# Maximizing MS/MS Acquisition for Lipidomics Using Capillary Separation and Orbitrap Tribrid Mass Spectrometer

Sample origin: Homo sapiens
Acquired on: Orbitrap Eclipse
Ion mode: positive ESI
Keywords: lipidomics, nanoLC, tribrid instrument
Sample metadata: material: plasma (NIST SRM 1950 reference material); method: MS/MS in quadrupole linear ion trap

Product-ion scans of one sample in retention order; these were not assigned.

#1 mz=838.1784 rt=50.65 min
mz,intensity
184.0840,64
340.1831,30
355.0490,21
358.9691,15
384.8320,15
415.8380,11
426.8620,11
463.8340,13
510.8800,15
514.1640,11
528.5720,12
551.8871,14
552.9760,100
558.6910,10
584.1570,16
584.9440,34
622.8840,12
624.0870,10
738.2350,10
779.4800,16
779.8790,10
821.3890,13

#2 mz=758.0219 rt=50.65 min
mz,intensity
149.0591,14
167.0180,9
184.1060,100
220.9971,7
225.1031,17
238.9100,9
299.0481,68
340.9340,8
344.9480,8
355.2020,21
358.6740,9
359.0610,19
372.8411,8
384.6801,13
400.6930,8
414.8791,15
415.1980,7
429.0750,14
468.8011,21
503.0211,9
510.9640,8
553.0120,23

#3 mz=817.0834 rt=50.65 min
mz,intensity
141.8290,8
184.0680,100
185.0681,12
370.7790,9
381.1750,8
383.9360,17
396.0890,8
399.7890,9
409.0390,14
425.8840,10
441.8360,10
467.9440,10
472.0150,8
482.7700,13
483.5131,13
494.7671,10
509.8521,32
525.7580,15
551.9421,14
713.2451,15
768.5450,9
798.9460,18

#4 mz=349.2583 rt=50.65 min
mz,intensity
56.9671,21
60.0101,5
81.0460,7
88.0890,27
96.9880,5
98.9060,4
119.0720,5
120.8690,5
125.0361,5
137.1611,7
147.0720,100
148.9430,20
197.2411,6
213.1560,13
228.8420,19
229.1640,15
232.2611,6
247.0951,7
331.2941,4

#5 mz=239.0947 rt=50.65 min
mz,intensity
69.0800,22
72.9581,53
81.1111,16
83.0261,16
91.1151,33
95.1101,13
97.0590,20
102.1270,19
107.0770,11
110.0901,24
124.0951,16
133.9401,12
137.0251,12
140.1091,11
141.9920,23
149.0320,21
150.0541,14
151.9660,15
179.9100,13
194.1041,27
212.1370,13
221.8820,100

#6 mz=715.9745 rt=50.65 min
mz,intensity
356.7180,28
384.7530,30
385.7001,30
387.0400,35
400.6910,51
427.9671,29
428.7380,71
443.9220,25
470.8030,67
484.8870,25
485.7461,49
495.9720,30
512.9680,100
516.8101,57
523.5151,51
523.8920,69
524.8110,31
527.9061,27
544.9510,33
565.8870,48
581.0181,40
608.0280,83

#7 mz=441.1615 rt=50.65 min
mz,intensity
58.9820,37
59.9400,6
71.0960,7
74.0130,8
87.9960,100
98.9790,98
100.0531,28
102.0670,25
117.0760,29
122.9040,6
175.1801,5
189.9270,6
202.0510,5
227.0990,5
353.1170,56
356.8890,6
357.2010,11
357.9370,20
358.2620,6
372.2180,5
388.7650,9
399.7010,27

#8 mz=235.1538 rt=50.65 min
mz,intensity
57.0331,95
95.0760,7
101.0360,5
109.0760,5
118.0721,5
123.1431,8
133.1700,4
147.0570,5
175.1120,6
179.0231,100
217.1411,7

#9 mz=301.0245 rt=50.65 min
mz,intensity
55.0191,20
84.9981,21
87.0890,19
92.8650,14
98.8780,25
130.9930,19
133.1070,21
158.9280,29
159.8291,15
165.1011,19
173.0930,15
187.0841,25
200.0190,17
203.2300,18
205.1680,25
211.0810,64
215.2280,15
241.0030,23
241.8441,17
255.0460,100
258.9520,25
283.0360,68

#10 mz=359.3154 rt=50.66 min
mz,intensity
71.0201,5
81.0810,8
83.1051,5
90.9610,4
95.1080,6
97.0290,5
99.0311,100
100.0530,41
176.9870,5
226.0871,7
270.1011,11
341.3170,11

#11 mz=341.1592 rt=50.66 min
mz,intensity
56.0481,8
56.9660,37
68.9840,8
71.0150,18
72.9700,94
73.9990,31
83.0120,9
85.0811,12
88.0540,12
91.0720,100
92.0130,12
99.0711,45
100.1261,17
101.9231,19
111.0640,13
149.9931,6
196.0271,8
223.2550,11
269.0050,7
277.1500,6
282.2750,6
326.0080,34

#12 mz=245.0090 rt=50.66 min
mz,intensity
54.9641,85
56.9501,6
72.9560,18
83.0490,100
113.9880,6
135.0761,6
141.0261,8
159.8600,5
162.1480,4
188.0040,6
198.1090,4

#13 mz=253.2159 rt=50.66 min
mz,intensity
54.9350,13
57.0280,61
69.0720,42
71.0080,14
81.0690,38
83.0790,18
85.0961,18
95.1121,37
97.0611,23
99.0160,83
108.8701,17
123.0210,29
133.1730,23
137.0710,18
141.0280,81
161.0210,13
164.8471,14
179.1130,23
197.1070,100
225.1980,18
228.9211,71
235.0040,13

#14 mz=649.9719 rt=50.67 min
mz,intensity
250.1511,12
357.8170,18
398.0440,12
398.4661,10
399.4620,11
399.8120,10
438.7370,23
460.2851,16
465.3760,9
465.9891,48
481.0331,44
482.1200,9
483.8800,25
508.0000,69
536.6590,11
540.0881,11
549.9271,100
550.5441,12
552.1810,27
561.9620,9
565.4750,9
581.9370,34

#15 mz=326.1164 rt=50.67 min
mz,intensity
56.9340,11
58.9950,40
85.0060,4
88.1080,8
121.0360,6
183.0760,9
241.9260,100
281.0210,4
284.0200,7
309.1411,4

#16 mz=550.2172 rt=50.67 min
mz,intensity
221.1680,5
222.1040,5
223.0500,5
225.0930,5
227.1730,5
239.0010,8
239.9690,7
241.1381,6
356.6600,15
357.0940,12
372.1720,4
384.7470,100
426.8190,57
468.8070,49
510.9630,18

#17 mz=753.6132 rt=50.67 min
mz,intensity
184.0741,100
185.0430,28
186.1160,12

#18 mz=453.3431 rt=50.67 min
mz,intensity
84.9181,6
102.1210,48
103.1340,5
120.9881,5
173.0810,6
195.0760,6
209.1710,16
210.2070,16
226.1181,11
307.1320,8
324.3730,4
335.9991,7
336.3060,15
356.0811,7
393.0370,5
410.9790,6
435.3170,100

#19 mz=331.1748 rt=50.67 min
mz,intensity
57.0390,26
69.0790,9
81.0350,7
83.1011,5
85.0150,6
91.0831,10
92.0160,5
95.0620,6
98.9630,100
108.0500,8
109.0580,9
113.0371,4
135.0020,4
148.9090,8
167.1801,5
175.1860,5
176.8101,5
228.9800,16
257.0020,7
270.9940,16
313.0360,12
313.3550,6

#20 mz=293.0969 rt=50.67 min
mz,intensity
56.9791,15
58.9680,8
68.9440,5
83.0261,6
101.0100,97
109.1060,4
120.9970,7
122.9990,100
132.9321,5
148.8971,17
166.8500,6
191.0251,4
193.0371,4
197.0810,19
217.1501,5
237.2551,7
247.1871,4
275.2090,8

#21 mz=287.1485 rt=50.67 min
mz,intensity
55.0170,32
56.9890,15
62.9911,22
69.0240,83
97.1351,17
99.0210,100
104.9550,13
107.0510,20
109.0691,13
111.0940,74
116.9140,16
119.1481,20
123.1010,27
125.0910,26
133.0140,21
134.9640,20
143.0411,17
147.1791,14
149.0990,16
160.9351,30
269.1550,27
272.9621,17

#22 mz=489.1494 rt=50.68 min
mz,intensity
74.0400,26
75.0240,9
91.0370,12
105.0090,100
122.9880,65
149.0800,9
195.1210,11
200.9770,12
289.0401,11
303.1400,11
305.3730,18
308.9350,10
359.1001,14
377.2230,12
393.1861,13
401.0670,31
401.4390,9
404.6790,10
411.0090,54
419.0131,77
441.1291,18
453.4651,13

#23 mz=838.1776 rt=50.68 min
mz,intensity
101.9550,12
146.8241,12
184.0231,100
268.0210,24
307.1830,11
345.4100,18
356.9100,12
401.3850,13
489.0040,15
509.4180,12
525.0070,17
537.4950,13
542.3270,18
552.1351,65
556.7080,13
583.8130,14
611.4980,15
618.7111,13
620.9390,12
629.0650,16
791.2231,20
819.0870,12

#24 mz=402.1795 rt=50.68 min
mz,intensity
71.1050,99
102.0220,52
149.0590,56
149.9291,38
169.0240,37
221.9471,44
222.9190,36
223.2760,52
224.0661,56
224.8781,30
225.8660,58
227.0130,90
228.0520,100
229.8811,31
240.1120,30
241.0780,46
242.1170,48
297.0731,44
298.0140,54
299.9700,43
301.6930,31
302.2210,39

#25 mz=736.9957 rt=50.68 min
mz,intensity
74.0351,15
88.0970,44
102.1210,100
103.0830,11
356.8600,16
384.6790,18
400.4890,15
441.7530,15
442.9750,16
468.9041,33
483.8711,11
509.8260,9
510.8860,40
511.3631,11
525.6780,17
526.0030,24
552.9540,82
584.8510,15
619.8461,17
620.1970,8
658.7761,21
659.3240,10

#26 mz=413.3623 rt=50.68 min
mz,intensity
73.8750,18
85.0781,33
101.0300,28
111.0310,37
121.0870,16
123.1071,16
128.9960,40
170.9101,15
175.1940,15
189.1530,14
227.0450,20
261.2870,16
313.3841,17
325.0170,13
354.2801,13
355.1811,15
355.6980,67
356.2541,25
357.2030,12
357.6700,100
370.8790,29
395.0700,16

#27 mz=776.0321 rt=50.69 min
mz,intensity
356.8090,26
384.8790,53
399.7810,12
426.7550,76
441.8030,20
442.8400,12
468.9431,73
472.8181,12
483.8170,35
495.8180,14
510.9450,100
514.7911,68
515.7501,15
526.7321,15
542.8800,70
552.8570,24
564.0070,13
565.0110,16
578.9410,47
591.9791,17
605.9930,51
716.0160,73

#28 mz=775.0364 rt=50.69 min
mz,intensity
221.0990,10
314.3061,49
315.3000,100
383.7380,21
398.7480,10
425.6710,20
426.0540,14
440.6920,17
466.8271,10
467.8751,33
482.7631,12
494.8971,9
509.9840,77
513.8820,22
514.6891,10
525.9340,8
541.9780,29
577.8840,34
590.9400,18
604.9091,22
605.2421,19
715.0400,44

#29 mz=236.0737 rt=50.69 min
mz,intensity
55.9800,8
56.9691,97
58.0540,26
58.9490,14
88.9021,7
95.1280,45
101.0820,8
107.1420,8
110.1021,6
120.0420,8
133.0780,6
140.9560,61
159.0860,8
164.1360,6
176.0950,7
178.0651,8
179.0531,23
180.0271,100
208.2410,7
218.0740,8
218.8701,31
219.2191,37

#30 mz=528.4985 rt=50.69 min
mz,intensity
88.1180,4
102.1151,100
103.0990,24
104.1411,23
184.0860,26
511.1971,4

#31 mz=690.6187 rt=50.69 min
mz,intensity
81.0491,9
86.1050,8
95.0100,13
121.0180,7
134.9890,15
147.0910,23
149.0031,9
175.1090,18
183.9760,46
205.1310,9
215.0800,7
259.2830,12
369.3030,100
428.0061,7
469.2211,9
549.0240,10
553.9471,9
558.8311,8
570.8700,10
580.9171,8
592.5870,7
622.4020,7

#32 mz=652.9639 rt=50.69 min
mz,intensity
82.9220,20
284.7521,18
340.3410,20
372.8340,21
387.3841,27
416.3320,19
428.7210,35
430.0161,26
445.0200,26
469.8141,21
504.7820,19
513.8990,100
514.2050,20
517.2390,19
528.9470,70
531.9280,25
552.5030,21
553.9340,22
556.0991,50
556.6951,21
588.1580,25
588.5520,20

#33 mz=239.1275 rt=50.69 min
mz,intensity
44.9201,25
56.9680,21
69.0731,5
72.9600,45
80.9950,8
89.0640,18
90.9861,44
95.0850,22
97.0181,8
102.0670,57
105.0160,14
108.9470,7
123.0301,7
133.1560,8
136.9891,6
155.0481,7
165.1251,6
168.8211,5
182.9940,6
197.0410,6
210.9801,7
221.1400,100

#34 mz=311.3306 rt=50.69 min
mz,intensity
57.0461,8
69.0070,5
71.0731,6
73.0151,22
90.9570,13
111.0071,4
221.0811,79
225.0580,38
239.0851,100

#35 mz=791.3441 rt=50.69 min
mz,intensity
142.1121,6
184.0320,100
264.0790,8
266.1451,5
294.8311,6
299.0600,5
314.3761,32
315.3700,51
419.1480,9
464.9961,9
519.8840,5
542.6851,15
547.5240,6
548.7971,8
549.1080,7
549.6741,7
651.8060,17
657.6720,9
667.0950,5
678.1590,7
713.3370,5
775.2990,24

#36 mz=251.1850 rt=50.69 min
mz,intensity
56.9961,45
58.9770,60
60.0660,29
67.0900,6
88.1041,28
96.0601,9
99.0110,8
102.1291,85
110.0071,8
125.1120,9
148.9940,20
150.0391,30
153.0471,7
154.0080,7
163.0190,11
176.0530,7
192.0500,9
196.1380,33
206.2230,6
224.1180,36
234.0040,11
235.0940,100

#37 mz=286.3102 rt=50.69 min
mz,intensity
54.9210,39
56.9380,100
72.0011,15
82.9820,24
90.0501,16
95.1281,22
97.0050,14
121.0001,20
125.0610,18
135.0890,18
142.0161,12
143.1220,14
144.0580,22
144.9871,14
212.2571,12
212.9091,11
223.0190,15
225.9451,16
241.2211,40
258.1880,12
268.9541,12
269.9221,36

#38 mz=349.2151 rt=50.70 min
mz,intensity
56.9840,14
58.9330,4
81.0450,7
88.0911,23
95.0920,6
102.0721,100
121.0090,4
147.0520,35
148.8340,7
149.1770,12
176.9320,5
205.0811,4
212.8901,4
228.9510,74
307.2050,4
331.1720,11

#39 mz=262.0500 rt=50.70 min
mz,intensity
54.9010,21
56.9140,21
85.0140,13
99.0100,100
99.9830,18
135.9031,16
148.1481,34
158.8901,29
159.8951,54
162.0051,20
171.1101,16
172.9311,25
174.2170,16
177.9390,57
202.0361,14
213.9770,19
218.9271,14
220.1910,16
233.9040,23
234.2330,19
245.1830,19
246.9380,20

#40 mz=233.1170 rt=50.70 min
mz,intensity
54.9120,15
56.9280,100
69.0320,30
82.9881,13
95.1160,23
99.0780,25
107.1260,24
109.1280,16
120.9960,41
123.1670,20
131.1340,14
135.0351,25
145.1620,15
149.0690,16
158.9550,21
163.1310,27
175.1110,18
176.9961,28
187.1080,33
205.8040,12
214.9491,28
219.0190,17

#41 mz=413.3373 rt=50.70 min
mz,intensity
57.0011,18
71.0871,10
73.9270,7
88.1151,9
102.1100,100
105.0320,7
111.0721,8
115.0890,6
123.1110,8
129.0340,16
267.1741,5
282.7880,5
301.2591,11
325.0701,5
326.8231,5
341.8221,5
355.8700,11
357.8740,11
385.7650,9

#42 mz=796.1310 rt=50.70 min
mz,intensity
81.0300,5
102.0610,100
103.1290,32
183.7890,8
333.3870,8
356.4290,8
387.7160,6
429.0911,15
450.0851,9
466.7930,8
501.1480,5
513.7070,11
530.7270,10
532.9430,9
554.3400,7
554.9570,9
592.1130,7
615.1540,8
615.7601,8
663.1720,7
668.6210,10
699.8070,6

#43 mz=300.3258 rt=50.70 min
mz,intensity
56.9510,100
68.9211,22
70.9371,32
86.0621,36
88.0590,43
89.0030,26
107.0511,17
114.1260,30
123.0520,28
125.1310,16
139.0871,19
168.9870,26
174.1910,16
187.8261,26
211.0571,26
226.1370,19
229.9630,23
239.7680,23
240.1150,52
254.9430,21
281.8891,68
283.8820,53

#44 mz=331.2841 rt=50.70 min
mz,intensity
57.0231,14
68.9850,5
71.0591,9
72.9820,8
80.9260,10
83.0130,8
90.9011,6
92.0561,9
95.0200,7
99.0751,100
109.1201,9
117.1070,16
163.0680,5
174.9380,6
224.8790,5
229.1940,8
313.0710,11
313.3750,4

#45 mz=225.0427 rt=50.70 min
mz,intensity
54.9860,100
73.0110,20
83.0810,48

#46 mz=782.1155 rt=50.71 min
mz,intensity
88.0930,27
184.0520,100
552.9551,15
584.9330,7

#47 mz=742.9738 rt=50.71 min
mz,intensity
184.1130,15
383.6650,11
398.6801,10
411.8611,19
425.7560,20
426.7851,27
453.9471,18
468.8970,20
495.8470,51
509.9210,9
510.8800,46
511.4500,8
524.8831,15
536.7950,8
537.9191,85
538.4750,9
576.7950,9
577.6530,8
577.9930,9
601.4111,10
618.9620,13
619.9030,100

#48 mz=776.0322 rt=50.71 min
mz,intensity
88.0860,31
102.0750,80
386.8141,55
428.8510,48
443.7220,31
470.8101,100
474.5311,18
485.3641,37
485.9340,32
511.8791,19
512.7521,91
513.1810,42
516.9410,46
517.8521,18
529.0260,31
544.7380,70
545.1700,20
549.1150,23
580.9531,86
593.9440,23
608.1091,67
718.0230,92

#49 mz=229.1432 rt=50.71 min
mz,intensity
54.9211,7
69.0150,20
88.0770,7
97.0591,4
100.0780,100
100.9650,5
114.0361,14
115.0970,7
151.0020,8

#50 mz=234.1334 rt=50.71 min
mz,intensity
54.9421,17
56.9250,9
83.0620,14
89.0351,14
101.0310,18
105.1180,5
111.0090,58
116.9901,7
128.9251,8
132.9720,4
147.1100,8
154.9900,87
160.0241,8
161.1550,4
173.0780,100
174.1000,6
177.9051,8
191.9920,7
199.1620,7
216.9371,42
217.2450,44

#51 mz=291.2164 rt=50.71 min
mz,intensity
56.9001,24
59.0000,14
81.0810,6
82.9721,5
85.0290,5
88.9711,4
97.1360,5
99.1311,5
102.0660,5
105.1160,22
120.9850,100
123.0620,14
134.9490,5
147.0110,6
174.9480,4
184.9731,6
197.0170,49
212.9850,5
217.1190,5
231.2291,8
249.1680,5
273.2020,16

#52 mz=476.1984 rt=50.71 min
mz,intensity
88.0950,100
141.9640,77
167.0260,37
222.0891,55
223.1570,33
223.9830,25
225.0710,30
226.0970,39
227.0181,76
239.2590,28
239.9310,51
241.0290,72
242.0600,33
296.0161,41
297.1040,44
298.1060,40
300.2440,46
300.9460,46
302.1001,41
356.0431,27
371.1660,35
372.1710,63

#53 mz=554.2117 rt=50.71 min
mz,intensity
222.1131,5
223.0200,9
224.8400,8
239.2051,5
239.9960,7
240.9830,14
300.9720,4
355.1220,7
356.9660,14
357.7881,43
371.0140,7
385.0930,10
385.7490,100
426.8240,9
427.8070,73
453.3711,14
468.9340,10
469.3780,5
469.6890,13
470.0420,22
512.0250,28

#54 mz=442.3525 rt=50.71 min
mz,intensity
56.9720,20
58.9560,69
59.9130,22
74.0490,17
99.0530,100
101.0411,12
102.1170,77
107.0030,12
116.9810,28
199.1170,11
234.1730,15
245.9620,18
285.0970,11
353.1721,43
358.8890,18
372.6970,43
373.0100,31
382.1770,13
384.2271,12
385.9770,11
400.7340,16
424.1660,11

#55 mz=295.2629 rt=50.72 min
mz,intensity
56.9781,5
73.0530,22
91.0900,22
225.0520,100
227.0370,15

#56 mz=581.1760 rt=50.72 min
mz,intensity
101.9460,22
197.1100,36
198.0491,16
354.1100,23
369.7400,11
382.1240,52
396.8070,18
397.6951,18
411.1210,31
412.1410,59
422.6731,13
423.9010,100
441.9821,11
457.8680,11
465.0710,10
465.5470,43
465.9391,29
470.6560,12
495.5320,14
507.9231,39
530.3071,12
550.0500,27

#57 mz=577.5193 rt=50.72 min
mz,intensity
67.0230,25
69.0760,33
71.0250,48
80.9781,45
83.1090,100
85.0810,37
93.0050,11
95.0780,82
102.0630,33
107.0971,20
110.9971,23
123.1411,27
135.1400,14
137.0390,23
148.9361,13
151.1011,19
163.0930,12
176.1410,11
239.2321,34
247.0870,12
265.2130,60
321.1200,13

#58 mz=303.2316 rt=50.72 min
mz,intensity
56.9210,15
71.0880,29
84.8841,14
88.0520,19
93.0420,14
95.0281,28
99.0750,100
99.9990,51
102.1411,78
109.0520,22
123.0370,15
137.1090,18
141.0140,17
147.1031,15
149.1050,23
161.0651,15
192.9950,17
214.0510,25
229.1491,14
247.1001,25
257.1360,21
285.1650,29

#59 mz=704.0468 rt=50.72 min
mz,intensity
184.0860,60
241.0521,47
260.9970,25
301.9910,35
372.6851,24
384.1541,43
398.8590,24
427.0020,36
443.2960,33
448.9800,24
465.2070,30
507.7771,24
510.8200,92
524.7900,35
535.6550,23
548.0510,28
552.8960,100
585.0280,38
620.1340,53
644.5530,25
662.1010,35
686.5500,37

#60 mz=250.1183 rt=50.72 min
mz,intensity
56.9021,100
59.0910,36
69.0160,14
81.0491,28
95.0120,13
101.0630,51
105.0920,24
109.9550,13
119.1361,23
119.9910,19
125.0050,13
136.0921,12
147.0591,15
160.9700,16
162.1911,53
165.9680,12
189.8611,13
193.1521,21
193.9750,22
204.0680,40
208.2030,27
232.2200,55

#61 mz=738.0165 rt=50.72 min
mz,intensity
74.1020,9
102.0820,100
103.0801,15
356.9191,8
384.9831,9
385.9050,8
401.0040,6
427.8610,27
442.9130,6
469.7060,8
511.8951,12
512.2900,5
525.8751,5
526.8190,8
527.2860,6
553.7910,7
554.1210,26
557.6891,5
585.9921,12
618.0690,6
621.0630,9
659.7241,10

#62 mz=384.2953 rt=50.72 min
mz,intensity
56.9991,28
59.0061,100
81.0940,14
82.9880,31
88.0810,24
95.0630,12
97.0550,19
102.0630,25
108.9820,25
117.0341,15
149.1750,13
184.1191,22
197.0031,23
198.1281,17
202.0660,11
214.1510,10
237.1451,11
254.0451,10
321.9011,12
328.2250,20
338.3750,33
356.8200,74

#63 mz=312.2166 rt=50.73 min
mz,intensity
57.0391,98
69.0030,13
73.0540,24
91.0431,32
123.0880,14
133.0680,18
147.1680,18
148.9600,12
150.9981,13
165.0431,14
179.0590,16
221.1750,54
222.0220,100
225.0910,40
226.0150,42
239.1050,52
239.7770,14
240.1550,85
249.2210,64
267.1230,18
277.2180,18
312.2161,80
